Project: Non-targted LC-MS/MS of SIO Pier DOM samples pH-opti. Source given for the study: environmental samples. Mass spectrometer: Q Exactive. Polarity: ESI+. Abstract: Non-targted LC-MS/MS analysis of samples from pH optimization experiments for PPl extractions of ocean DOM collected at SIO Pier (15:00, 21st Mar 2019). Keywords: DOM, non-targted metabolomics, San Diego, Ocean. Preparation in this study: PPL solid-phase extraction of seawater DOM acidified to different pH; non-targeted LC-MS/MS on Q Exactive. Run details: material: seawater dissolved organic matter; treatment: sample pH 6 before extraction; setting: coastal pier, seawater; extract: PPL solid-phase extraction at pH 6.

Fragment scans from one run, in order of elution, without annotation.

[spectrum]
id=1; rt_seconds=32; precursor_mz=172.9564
# M/Z, INTENSITY
90.903, 4
99.003, 8
109.101, 8
113.964, 5
122.019, 49
131.930, 5
131.974, 3
132.004, 19
149.940, 15
150.014, 100

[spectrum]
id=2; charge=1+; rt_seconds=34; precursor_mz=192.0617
# M/Z, INTENSITY
82.014, 7
86.992, 3
100.024, 10
105.003, 3
110.008, 35
128.019, 100
146.029, 5
151.035, 5

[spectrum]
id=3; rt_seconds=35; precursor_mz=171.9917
# M/Z, INTENSITY
84.960, 45
88.953, 2
88.990, 2
100.024, 2
102.022, 9
102.970, 11
103.025, 5
107.001, 6
112.006, 3
113.009, 4
120.032, 3
120.981, 5
128.019, 4
129.020, 5
130.017, 45
130.998, 16
131.020, 52
138.001, 4
140.003, 61
143.997, 5
145.990, 3
148.027, 10
149.008, 100
149.031, 11
152.011, 2
153.032, 2
154.036, 3
161.017, 3

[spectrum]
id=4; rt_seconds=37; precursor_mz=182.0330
# M/Z, INTENSITY
80.948, 96
82.945, 100
99.980, 6
117.990, 53
136.001, 44
140.903, 7
141.006, 8
159.017, 8

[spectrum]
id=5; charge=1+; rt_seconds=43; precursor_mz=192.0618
# M/Z, INTENSITY
82.014, 3
86.993, 3
100.024, 11
105.003, 4
110.009, 12
118.035, 3
128.019, 100
146.030, 17
151.035, 9

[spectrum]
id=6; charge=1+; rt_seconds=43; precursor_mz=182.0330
# M/Z, INTENSITY
80.948, 50
82.945, 52
99.980, 11
117.990, 100
136.001, 87
140.903, 3
141.006, 18
159.017, 16

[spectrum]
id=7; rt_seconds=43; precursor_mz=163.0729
# M/Z, INTENSITY
79.021, 88
80.948, 56
85.059, 100

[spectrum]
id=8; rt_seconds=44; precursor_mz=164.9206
# M/Z, INTENSITY
79.021, 28
80.948, 3
81.017, 27
82.945, 92
83.014, 2
85.059, 31
87.055, 30
89.023, 3
100.024, 6
101.025, 13
112.039, 2
119.036, 5
124.041, 2
164.920, 100

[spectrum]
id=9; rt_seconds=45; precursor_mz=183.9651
# M/Z, INTENSITY
82.945, 20
100.076, 2
101.977, 8
119.988, 76
128.019, 4
129.020, 14
137.998, 67
142.939, 100
143.004, 15
147.031, 3
161.014, 13

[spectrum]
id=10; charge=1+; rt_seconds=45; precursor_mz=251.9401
# M/Z, INTENSITY
80.948, 9
82.945, 4
104.107, 12
164.920, 100
192.845, 3
210.856, 3
210.913, 15
228.924, 51
251.940, 5

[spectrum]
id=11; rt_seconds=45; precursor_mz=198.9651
# M/Z, INTENSITY
80.948, 100
82.945, 50
84.960, 21
102.970, 4
120.981, 2
125.986, 3
130.017, 6
143.997, 9
157.939, 3
175.949, 2

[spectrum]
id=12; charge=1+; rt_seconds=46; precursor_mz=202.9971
# M/Z, INTENSITY
80.948, 9
82.014, 12
82.945, 26
84.960, 21
88.953, 4
97.101, 5
100.024, 49
118.035, 17
120.981, 3
125.096, 3
125.987, 6
133.981, 3
138.986, 12
143.997, 11
145.990, 4
147.991, 44
156.997, 64
157.102, 4
161.097, 6
161.941, 7
162.031, 6
164.920, 100
166.915, 13
179.951, 13
179.981, 62
185.134, 6
197.992, 65
202.998, 5

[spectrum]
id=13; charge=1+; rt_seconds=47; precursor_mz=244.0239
# M/Z, INTENSITY
82.014, 9
82.945, 2
100.024, 29
112.051, 4
118.035, 8
120.878, 2
143.997, 2
164.921, 12
179.981, 100
197.992, 88
202.997, 21
221.008, 11

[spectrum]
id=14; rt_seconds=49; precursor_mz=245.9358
# M/Z, INTENSITY
80.948, 2
82.014, 3
84.012, 6
100.025, 9
102.022, 24
118.035, 4
120.033, 6
143.049, 3
143.996, 3
180.983, 4
181.978, 100
187.103, 3
198.993, 3
199.989, 89
200.092, 3
204.907, 2
204.994, 18
222.920, 14
223.005, 14
241.015, 3

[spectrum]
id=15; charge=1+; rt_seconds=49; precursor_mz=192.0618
# M/Z, INTENSITY
82.014, 3
86.993, 3
100.024, 11
105.003, 4
110.009, 10
118.035, 3
123.964, 4
128.019, 100
146.030, 19
151.035, 8

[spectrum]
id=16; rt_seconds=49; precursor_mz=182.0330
# M/Z, INTENSITY
80.948, 15
82.945, 13
99.980, 10
116.966, 3
117.990, 100
123.965, 2
130.982, 3
136.001, 90
141.006, 16
144.997, 2
147.991, 2
156.997, 5
159.014, 26

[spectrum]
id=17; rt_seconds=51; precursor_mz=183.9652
# M/Z, INTENSITY
100.076, 4
101.977, 3
113.964, 4
114.965, 3
119.988, 23
120.081, 4
128.019, 2
129.020, 9
137.998, 21
142.938, 100
143.004, 4
149.008, 3
161.013, 3
166.122, 4

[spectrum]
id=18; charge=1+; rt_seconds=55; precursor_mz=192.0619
# M/Z, INTENSITY
82.014, 3
86.993, 3
100.024, 11
105.003, 4
110.009, 10
118.035, 3
123.964, 3
128.019, 100
146.030, 19
151.035, 8

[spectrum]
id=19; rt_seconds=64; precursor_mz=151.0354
# M/Z, INTENSITY
77.999, 3
82.014, 3
87.004, 16
89.060, 100
100.024, 9
105.003, 4
107.070, 3
110.009, 3
110.020, 3
113.964, 9
118.035, 3
128.019, 22
131.974, 4
133.085, 4
146.030, 3

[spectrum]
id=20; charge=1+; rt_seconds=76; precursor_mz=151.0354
# M/Z, INTENSITY
77.999, 16
82.014, 8
87.004, 100
87.044, 5
89.060, 77
90.008, 2
93.070, 2
94.065, 2
96.009, 8
99.014, 8
100.024, 36
105.003, 18
105.070, 3
107.061, 4
108.081, 2
109.065, 3
109.076, 3
109.102, 2
110.009, 8
110.020, 16
113.964, 48
118.035, 11
123.014, 2
123.081, 2
128.019, 84
131.974, 24
146.030, 13
151.034, 12

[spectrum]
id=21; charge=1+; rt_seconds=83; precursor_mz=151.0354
# M/Z, INTENSITY
77.999, 15
82.014, 8
87.004, 100
89.060, 67
90.008, 2
96.009, 7
99.014, 8
100.024, 34
105.003, 16
107.070, 3
110.009, 10
110.020, 14
113.964, 46
118.035, 10
123.040, 2
123.080, 3
128.019, 89
131.974, 24
133.076, 2
133.085, 2
146.030, 14
151.034, 8

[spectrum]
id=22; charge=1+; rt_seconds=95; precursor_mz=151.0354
# M/Z, INTENSITY
77.999, 13
82.014, 5
87.004, 100
89.060, 76
96.009, 11
99.014, 10
100.024, 24
105.003, 10
105.070, 2
107.070, 2
108.039, 3
110.009, 7
110.020, 12
110.060, 2
113.964, 51
118.035, 4
128.019, 58
131.974, 22
146.030, 8
151.034, 4

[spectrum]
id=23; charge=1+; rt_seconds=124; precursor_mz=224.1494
# M/Z, INTENSITY
90.948, 6
91.054, 2
97.969, 2
99.044, 4
113.964, 97
131.974, 33
137.963, 3
141.958, 91
148.976, 2
153.959, 2
154.990, 5
155.975, 10
156.982, 3
159.969, 100
164.106, 2
177.956, 8
179.117, 2
182.985, 14
183.113, 7
188.106, 2
200.972, 12
206.116, 9
206.153, 3

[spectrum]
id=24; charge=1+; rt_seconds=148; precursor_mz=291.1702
# M/Z, INTENSITY
209.135, 3
225.102, 3
226.110, 29
227.119, 5
229.134, 4
240.126, 32
244.120, 3
245.128, 2
255.149, 70
256.134, 2
273.092, 2
273.124, 14
273.159, 100
291.172, 56

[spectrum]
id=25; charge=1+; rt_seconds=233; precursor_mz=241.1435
# M/Z, INTENSITY
83.049, 30
93.070, 27
99.044, 43
107.085, 34
109.065, 34
119.086, 34
121.064, 29
121.101, 49
123.080, 67
125.096, 32
135.080, 26
135.117, 27
137.096, 36
139.075, 29
145.101, 29
149.096, 29
153.091, 30
159.117, 33
161.096, 60
163.112, 64
165.091, 64
177.091, 40
177.127, 34
181.121, 25
187.111, 34
205.122, 100
223.132, 78
241.140, 52

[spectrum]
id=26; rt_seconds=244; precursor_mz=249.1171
# M/Z, INTENSITY
89.060, 1
119.085, 1
124.076, 2
133.101, 1
139.052, 2
161.065, 4
161.096, 1
163.027, 2
174.072, 1
176.107, 2
177.078, 2
183.078, 6
186.091, 2
196.086, 1
203.155, 4
204.102, 2
204.138, 3
205.091, 9
207.054, 2
216.126, 3
227.104, 19
231.113, 2
231.149, 57
232.096, 2
232.132, 2
233.069, 3
249.118, 100

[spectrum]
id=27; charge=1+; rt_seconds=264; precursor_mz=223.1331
# M/Z, INTENSITY
95.049, 9
101.023, 25
107.085, 11
109.065, 17
119.086, 9
121.101, 10
123.080, 9
123.117, 8
124.076, 11
133.101, 8
135.117, 8
137.096, 8
145.101, 14
147.080, 11
149.023, 10
149.096, 8
159.117, 13
161.096, 19
163.112, 38
165.091, 18
167.070, 10
177.125, 10
178.122, 10
182.117, 10
187.112, 15
205.122, 50
206.118, 10
223.134, 100

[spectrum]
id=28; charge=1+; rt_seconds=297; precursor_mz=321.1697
# M/Z, INTENSITY
107.085, 27
119.085, 24
123.080, 19
133.101, 22
145.101, 21
149.059, 27
151.075, 18
157.101, 23
159.117, 20
171.117, 21
173.096, 20
175.112, 21
187.111, 21
197.133, 18
199.111, 19
215.143, 19
239.143, 24
243.137, 29
257.116, 24
257.153, 33
261.148, 60
275.128, 25
275.161, 23
280.155, 21
285.149, 41
303.126, 37
303.160, 100
321.173, 91

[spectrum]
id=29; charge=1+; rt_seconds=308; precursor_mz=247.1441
# M/Z, INTENSITY
95.085, 2
105.070, 3
107.085, 3
111.044, 4
119.086, 3
131.086, 3
133.101, 3
135.117, 9
145.101, 3
149.096, 5
157.102, 3
159.117, 7
160.075, 5
161.096, 5
173.132, 2
174.091, 11
174.127, 8
187.112, 8
188.107, 18
201.126, 5
202.122, 46
204.138, 13
206.117, 5
229.086, 3
229.098, 2
229.124, 4
230.117, 38
247.145, 100

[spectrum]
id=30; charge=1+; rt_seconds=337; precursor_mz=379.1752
# M/Z, INTENSITY
95.049, 18
107.085, 19
109.065, 19
119.086, 18
135.080, 16
145.101, 17
157.102, 19
159.116, 17
161.097, 17
171.117, 21
173.096, 20
209.133, 17
227.142, 18
255.137, 28
269.153, 30
271.169, 17
273.148, 20
287.164, 19
297.148, 43
301.143, 22
315.159, 58
325.143, 21
333.171, 27
343.154, 60
343.191, 18
361.126, 18
361.165, 75
379.172, 100
